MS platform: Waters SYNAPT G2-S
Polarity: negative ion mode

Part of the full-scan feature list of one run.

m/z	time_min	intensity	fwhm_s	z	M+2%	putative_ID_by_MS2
195.051	0.70	5.5e4	24	-	-
179.056	0.76	6.9e4	20	-	-	C6H11O6-
149.046	0.76	5.4e4	24	-	-
260.873	0.76	6.6e3	17	-	-
300.039	0.76	4.6e3	12	-	-
101.024	0.76	2.6e3	12	-	-
191.019	0.85	1.0e6	17	1	1	C6H8O7 [M-H]-
111.009	0.85	5.5e5	13	1	-
167.021	0.85	1.5e5	13	-	-	C5H4N4O3 [M-H]-
173.009	0.85	6.3e4	13	1	-
129.019	0.85	5.5e4	17	1	-
254.981	0.85	1.5e4	17	-	-
261.026	0.85	1.4e4	24	-	-
147.030	0.85	9.3e3	17	-	-
125.024	0.85	6.4e3	13	-	-
154.999	0.85	5.7e3	13	-	-
130.999	0.85	5.6e3	20	-	-
175.025	0.85	5.0e3	13	-	-
224.971	0.85	2.7e3	13	-	-
113.024	0.85	2.6e3	17	-	-
216.909	0.91	4.5e4	17	-	-
194.960	0.91	5.4e3	12	-	-
190.966	0.91	4.7e3	12	-	-
194.928	0.91	4.5e3	17	-	-
218.905	0.91	4.1e3	17	-	-
209.057	0.91	2.8e3	15	-	-
310.968	0.99	2.2e4	15	1	-
188.986	0.99	7.4e3	17	-	-
430.918	0.99	7.0e3	12	-	-
452.900	0.99	3.8e3	24	-	-
348.923	0.99	2.9e3	28	-	-
405.027	1.04	3.8e4	12	1	4
227.997	1.04	3.8e4	20	1	6	C8H6NO5S-
332.951	1.04	1.3e4	20	1	5
427.009	1.04	1.2e4	17	-	-
435.957	1.04	5.3e3	20	-	-
448.991	1.04	3.6e3	17	-	-
421.000	1.04	3.3e3	12	-	-
347.946	1.04	2.7e3	17	-	-
442.005	1.04	2.7e3	12	-	-
249.007	1.10	6.4e3	15	-	-
128.035	1.10	5.7e3	15	-	-
387.017	1.10	4.0e3	12	-	-
222.992	1.18	7.2e4	16	1	-
218.996	1.18	1.8e4	16	1	-	C7H7O6S-
189.040	1.18	1.0e4	13	-	-
302.051	1.18	7.7e3	16	-	-
240.051	1.18	7.0e3	16	-	-
180.067	1.18	6.3e3	13	-	-
342.044	1.18	6.1e3	16	-	-
342.940	1.18	2.8e3	12	-	-
260.023	1.24	1.0e5	16	1	4
282.005	1.24	2.7e4	16	1	-
263.023	1.24	1.4e4	16	1	-
176.980	1.24	5.0e3	13	-	-
365.134	1.24	4.8e3	20	1	-
379.972	1.24	3.9e3	16	-	-
190.966	1.24	3.7e3	16	-	-
301.055	1.24	3.5e3	21	-	-
297.978	1.24	3.4e3	12	-	-
192.981	1.32	2.8e4	16	-	-
225.063	1.32	2.0e4	16	-	-
197.068	1.32	1.6e4	16	1	2
147.030	1.32	7.1e3	12	-	-
188.986	1.38	7.3e3	16	-	-
205.035	1.38	5.4e3	16	-	-
232.976	1.38	4.3e3	16	-	-
198.041	1.38	2.5e3	20	-	-
188.002	1.46	2.0e4	12	1	-
324.071	1.46	8.4e3	15	-	-
232.028	1.46	8.0e3	15	-	-	C8H10NO5S-
161.045	1.46	3.9e3	20	-	-
182.045	1.51	2.4e4	25	1	-
197.045	1.51	1.8e4	16	-	-
180.052	1.51	1.8e4	16	-	-
138.056	1.51	1.3e4	16	-	-
204.981	1.51	1.3e4	16	1	6
258.007	1.51	9.1e3	28	1	6	C9H8NO6S-
144.066	1.51	5.9e3	16	-	-
142.051	1.51	5.8e3	16	-	-
137.024	1.51	5.3e3	12	-	-
319.066	1.57	3.2e4	15	1	-
215.103	1.57	1.2e4	15	-	-
341.047	1.57	4.4e3	20	-	-
163.061	1.57	2.8e3	12	-	-
181.036	1.65	1.4e5	13	-	-	C6H5N4O3-
383.118	1.65	1.6e4	12	1	-
138.031	1.65	7.0e3	16	-	-
219.077	1.65	4.2e3	16	-	-
382.099	1.65	2.9e3	50	-	-
218.996	1.71	6.1e4	21	1	4
310.115	1.71	6.1e3	20	-	-
164.072	1.71	4.4e3	17	-	-
289.055	1.71	3.3e3	29	-	-
315.072	1.71	3.2e3	17	-	-
246.043	1.71	2.6e3	21	-	-
165.042	1.79	7.0e4	20	-	-
197.045	1.79	1.1e4	17	-	-
295.984	1.79	6.6e3	17	-	-
287.076	1.79	4.4e3	25	-	-
147.066	1.79	3.8e3	45	-	-
359.054	1.79	2.6e3	23	-	-
227.997	1.85	7.3e4	17	1	-	C8H6NO5S-
220.975	1.85	1.3e4	17	-	-
301.056	1.85	6.6e3	20	-	-
245.114	1.85	6.5e3	20	-	-
379.063	1.85	4.4e3	12	-	-
241.976	1.85	2.5e3	13	-	-
195.052	1.93	1.3e5	12	-	-	C7H7N4O3-
303.071	1.93	1.3e5	12	-	-
274.002	1.93	5.2e4	20	-	-	4-Hydroxyhippuric acid sulfate, C9H9NO7S [M-H]-
216.981	1.93	5.1e4	17	-	-
278.069	1.93	2.7e4	16	-	-
232.976	1.93	2.5e4	16	1	-
357.081	1.93	2.4e4	12	1	-
365.017	1.93	2.3e4	17	-	-
279.098	1.93	2.1e4	16	-	-
304.012	1.93	1.5e4	12	-	-
137.024	1.93	1.4e4	20	-	-
113.024	1.93	1.3e4	58	-	-
377.144	1.93	1.3e4	45	1	-
249.007	1.93	1.2e4	16	-	-
433.043	1.93	9.3e3	21	-	-
153.019	1.93	8.3e3	16	-	-
329.086	1.93	7.7e3	16	-	-
148.040	1.93	7.3e3	16	-	-
161.045	1.93	5.7e3	12	-	-
131.035	1.93	4.5e3	29	-	-
145.061	1.93	4.4e3	16	-	-
333.080	1.93	2.5e3	12	-	-
246.991	1.99	6.7e5	17	1	-	C8H7O7S-
324.071	1.99	2.0e5	12	-	-
167.035	1.99	1.5e5	17	-	-
233.012	1.99	4.3e4	29	1	5	C8H9O6S-
162.056	1.99	2.8e4	17	-	-
203.001	1.99	2.7e4	17	-	-
125.024	1.99	2.6e4	12	-	-
123.045	1.99	1.1e4	12	-	-
227.103	1.99	1.0e4	12	-	-
193.035	1.99	8.9e3	17	-	-
147.032	1.99	7.8e3	24	-	-
100.004	1.99	7.8e3	25	-	-
108.021	1.99	7.0e3	25	-	-
340.068	1.99	6.2e3	25	-	-
291.017	1.99	4.4e3	29	-	-
153.056	1.99	4.0e3	54	-	-
246.007	1.99	3.3e3	24	-	-
204.030	1.99	3.2e3	12	-	-
234.991	1.99	3.0e3	17	-	-
401.107	1.99	2.8e3	29	-	-
277.038	1.99	2.8e3	21	-	-
353.087	1.99	2.6e3	29	-	-
375.128	2.05	3.0e5	16	1	-
204.981	2.05	1.5e5	12	-	-	C6H5O6S-
231.992	2.05	7.4e4	24	-	-
361.149	2.05	7.3e4	29	1	-
230.996	2.05	6.1e4	12	-	-
258.991	2.05	3.9e4	12	1	-
230.012	2.05	3.8e4	21	1	-
284.124	2.05	1.9e4	16	-	-
150.056	2.05	1.9e4	21	-	-
363.164	2.05	1.7e4	29	1	-
151.040	2.05	1.1e4	24	-	-
270.007	2.05	1.1e4	24	-	-
267.097	2.05	9.6e3	21	-	-
447.058	2.05	8.5e3	25	1	-
397.110	2.05	8.0e3	21	-	-
389.105	2.05	8.0e3	16	-	-
413.107	2.05	7.4e3	16	-	-
179.034	2.05	7.3e3	17	-	-
415.123	2.05	5.8e3	33	1	-
341.086	2.05	5.4e3	29	-	-
292.085	2.05	4.3e3	16	-	-
399.091	2.05	3.1e3	29	-	-
423.021	2.05	2.7e3	29	-	-
162.022	2.05	2.7e3	50	-	-
188.986	2.13	1.9e6	17	-	-	C6H5O5S-
109.029	2.13	2.5e5	17	-	-
303.017	2.13	9.8e4	17	-	-
305.032	2.13	3.7e4	17	-	-
371.097	2.13	2.8e4	41	-	-
144.045	2.13	2.3e4	34	1	-
157.050	2.13	1.0e4	17	-	-
317.032	2.13	9.9e3	13	-	-
285.144	2.13	9.1e3	33	-	-
217.017	2.13	7.3e3	17	-	-
417.174	2.13	5.7e3	21	-	-
543.133	2.13	4.8e3	25	-	-
393.080	2.13	4.3e3	17	-	-
343.101	2.13	3.5e3	21	-	-
261.007	2.19	1.4e6	17	1	-
273.007	2.19	3.5e5	17	-	-	C10H9O7S-
193.050	2.19	8.4e4	17	-	-
181.050	2.19	6.8e4	17	-	-
242.996	2.19	2.8e4	17	-	-
247.028	2.19	2.7e4	17	-	-
199.097	2.19	2.6e4	17	-	-
163.040	2.19	1.2e4	17	-	-
277.002	2.19	9.6e3	13	-	-
415.159	2.19	8.9e3	29	-	-
211.061	2.19	7.9e3	21	-	-
137.061	2.19	7.7e3	17	-	-
135.045	2.19	6.1e3	29	-	-
149.060	2.19	5.1e3	17	-	-
379.159	2.19	4.7e3	49	-	-
333.118	2.19	4.7e3	24	-	-
169.087	2.19	4.4e3	25	-	-
405.175	2.19	4.0e3	17	-	-
167.071	2.19	3.6e3	29	-	-
213.076	2.19	3.3e3	46	-	-
303.144	2.19	3.2e3	24	-	-
304.085	2.19	3.2e3	22	-	-
209.045	2.19	2.8e3	22	-	-
369.081	2.27	6.6e4	20	-	-
245.012	2.27	3.4e4	20	-	-
160.040	2.27	1.5e4	20	-	-
369.027	2.27	1.2e4	20	-	-
357.118	2.27	1.2e4	17	1	-
252.087	2.27	9.8e3	24	-	-
259.118	2.27	8.3e3	20	-	-
289.001	2.27	7.8e3	17	-	-
215.092	2.27	7.5e3	17	-	-
445.205	2.27	5.1e3	42	1	-
399.126	2.27	4.1e3	20	1	-
385.112	2.27	3.6e3	20	-	-
212.003	2.33	6.6e6	17	-	-
275.023	2.33	5.4e5	17	1	-
218.996	2.33	1.9e5	17	-	-	C7H7O6S-
161.024	2.33	3.4e4	20	-	-
203.002	2.33	2.9e4	13	-	-
178.051	2.41	2.3e6	20	1	-	C9H8NO3-
263.103	2.41	1.9e6	20	-	-	Phenylacetylglutamine, C13H16N2O4 [M-H]-
145.061	2.41	4.9e5	12	-	-
399.164	2.41	3.2e4	17	-	-
289.038	2.41	2.5e4	12	-	-
250.071	2.41	2.2e4	29	-	-
383.043	2.41	1.5e4	16	-	-
361.112	2.41	1.2e4	24	-	-
128.035	2.41	1.1e4	16	-	-
162.056	2.41	1.0e4	24	-	-
165.055	2.41	8.0e3	16	-	-
210.076	2.41	6.0e3	20	-	-
167.036	2.41	5.6e3	20	-	-
306.101	2.41	4.0e3	24	-	-
383.096	2.41	3.8e3	29	-	-
355.101	2.41	3.6e3	29	-	-
287.022	2.47	1.4e6	17	-	-
241.118	2.47	2.2e5	17	1	-
207.066	2.47	8.1e4	20	-	-	C11H11O4-
401.179	2.47	8.0e4	20	1	-
373.112	2.47	3.6e4	20	1	-
258.991	2.47	1.9e4	20	-	-
335.133	2.47	1.3e4	20	-	-
403.159	2.47	1.0e4	46	-	-
395.094	2.47	7.0e3	29	-	-
525.122	2.47	5.5e3	20	-	-
372.100	2.47	4.8e3	37	-	-
443.157	2.47	3.7e3	29	-	-
443.190	2.47	3.4e3	37	1	-
356.044	2.47	3.2e3	12	-	-
419.190	2.47	2.8e3	66	-	-
393.079	2.47	2.6e3	25	-	-
360.137	2.47	2.6e3	46	-	-
230.012	2.53	4.8e5	16	-	-
347.169	2.53	1.5e5	25	-	-
415.031	2.53	1.3e4	20	-	-
195.066	2.53	1.3e4	25	-	-
371.132	2.53	1.1e4	17	-	-
403.194	2.53	1.0e4	25	1	-
320.116	2.53	2.9e3	44	-	-
521.200	2.61	3.3e4	17	-	-
367.102	2.61	3.0e4	20	-	-
259.027	2.61	2.9e4	20	-	-
193.035	2.61	2.7e4	17	-	-
257.012	2.61	2.3e4	17	-	-
368.079	2.61	1.2e4	20	-	-
215.092	2.61	1.1e4	17	-	-
177.055	2.61	8.5e3	17	-	-
455.152	2.61	3.7e3	17	-	-
370.058	2.61	3.0e3	20	-	-
201.113	2.67	7.8e4	17	-	-	C10H17O4-
245.048	2.67	6.8e4	20	-	-
359.132	2.67	1.8e4	41	-	-	C16H23O9-
343.138	2.67	1.8e4	17	-	-
415.158	2.67	1.2e4	17	1	-
347.133	2.67	1.1e4	17	-	-
193.048	2.67	9.8e3	17	-	-
130.087	2.67	9.3e3	20	-	-
199.097	2.67	6.8e3	17	-	-
237.074	2.67	3.8e3	25	-	-
369.116	2.67	3.4e3	29	-	-
429.174	2.67	2.9e3	24	-	-
225.113	2.67	2.8e3	25	-	-
183.102	2.67	2.7e3	29	-	-
203.002	2.75	2.5e5	22	-	-	C7H7O5S-
345.154	2.75	1.1e5	17	1	-
350.087	2.75	3.1e4	25	-	-
123.045	2.75	2.6e4	25	-	-
157.087	2.75	1.6e4	24	-	-
349.149	2.75	1.4e4	20	-	-
447.221	2.75	1.0e4	17	1	-
421.170	2.75	8.7e3	29	-	-
308.116	2.75	2.8e3	25	-	-
243.123	2.81	1.4e4	24	-	-
363.128	2.81	5.0e3	17	-	-
187.007	2.89	5.5e6	15	1	-	C7H7O4S-
107.050	2.89	4.2e5	15	-	-
615.210	2.89	2.1e4	17	-	-
173.082	2.89	5.8e3	15	-	-
273.007	2.95	4.6e4	17	-	-
193.051	2.95	1.2e4	12	-	-
217.018	2.95	1.1e4	29	-	-
195.066	2.95	4.1e3	12	-	-
225.077	2.95	4.1e3	37	-	-
397.149	2.95	3.3e3	45	-	-
203.002	3.01	6.3e4	15	-	-	C7H7O5S-
373.113	3.01	3.1e4	12	-	-
359.134	3.01	1.7e4	29	1	-	C16H23O9-
557.060	3.01	8.9e3	12	-	-
123.045	3.01	8.6e3	15	-	-
384.075	3.01	3.2e3	37	-	-
427.122	3.01	3.1e3	41	-	-
375.129	3.09	1.2e5	17	1	-
401.143	3.09	4.1e4	17	1	-
397.111	3.09	2.3e4	17	-	-
368.080	3.09	2.0e4	25	1	-
145.062	3.09	2.0e4	20	-	-
175.025	3.09	1.6e4	28	-	-
383.133	3.09	9.8e3	20	-	-
343.139	3.09	9.6e3	17	-	-
447.222	3.09	8.8e3	17	-	-
199.098	3.09	8.3e3	25	-	-
241.108	3.09	5.6e3	17	-	-
233.012	3.09	5.6e3	25	-	-
403.195	3.09	5.3e3	17	-	-
221.080	3.09	4.7e3	13	-	-
287.150	3.09	3.7e3	25	-	-
185.082	3.15	2.4e5	17	-	-	C9H13O4-
207.064	3.15	7.0e4	17	-	-
401.181	3.15	5.2e4	17	1	-
283.028	3.15	2.5e4	17	-	-
427.196	3.15	2.2e4	32	1	-
431.227	3.15	1.2e4	17	-	-
445.171	3.15	7.2e3	21	-	-
203.072	3.15	5.2e3	12	-	-
165.056	3.15	4.6e3	37	-	-
178.051	3.15	3.7e3	45	-	-
263.103	3.15	3.1e3	37	-	-
409.115	3.15	2.7e3	25	-	-
469.169	3.15	2.7e3	17	-	-
443.155	3.15	2.6e3	21	1	-
212.002	3.23	1.6e4	17	1	-
372.112	3.23	1.5e4	17	-	-
239.090	3.23	1.4e4	21	-	-
219.124	3.23	8.9e3	17	-	-
349.150	3.23	8.2e3	12	1	-
443.191	3.23	4.1e3	17	1	51
371.132	3.23	3.0e3	24	-	-
206.082	3.23	2.9e3	17	-	-
381.117	3.23	2.8e3	20	-	-
171.103	3.23	2.6e3	21	-	-
229.018	3.28	4.2e4	13	-	-	C9H9O5S-
347.170	3.28	7.0e3	17	-	-
149.061	3.28	3.7e3	25	-	-
429.137	3.28	3.1e3	37	1	-
297.044	3.28	3.0e3	17	-	-
389.144	3.28	2.7e3	25	-	-
363.165	3.36	2.1e5	12	1	-	C16H27O9-
243.123	3.36	2.3e4	15	1	-
439.160	3.36	2.3e4	12	1	-
431.152	3.36	1.7e4	28	-	-
267.135	3.36	1.4e4	17	1	-
403.159	3.36	9.7e3	33	1	-
265.105	3.36	8.5e3	20	-	-
236.093	3.36	7.0e3	17	-	-
441.174	3.36	6.9e3	15	1	-
259.028	3.36	5.8e3	24	-	-
523.202	3.36	4.4e3	20	1	-
285.133	3.36	4.2e3	15	-	-
405.174	3.36	3.1e3	33	1	-
275.022	3.36	2.8e3	20	-	-
459.149	3.42	1.5e4	25	-	-
431.227	3.42	8.2e3	12	1	-
481.131	3.42	5.2e3	17	-	-
357.118	3.42	4.3e3	17	-	-
477.176	3.42	3.1e3	25	-	-
185.118	3.42	2.7e3	33	-	-
393.063	3.42	2.6e3	20	-	-
245.048	3.48	1.3e5	12	-	-	C10H13O5S-
449.201	3.48	1.1e4	15	1	-
303.108	3.48	8.7e3	28	-	-
263.149	3.48	8.4e3	15	-	-
403.195	3.48	7.2e3	15	-	-
429.211	3.48	7.0e3	53	1	-
371.095	3.48	4.6e3	32	-	-
453.175	3.48	3.7e3	15	-	-
471.183	3.48	3.5e3	15	-	-
273.043	3.48	3.3e3	42	-	-
229.144	3.48	2.9e3	20	-	-
447.185	3.48	2.8e3	15	-	-
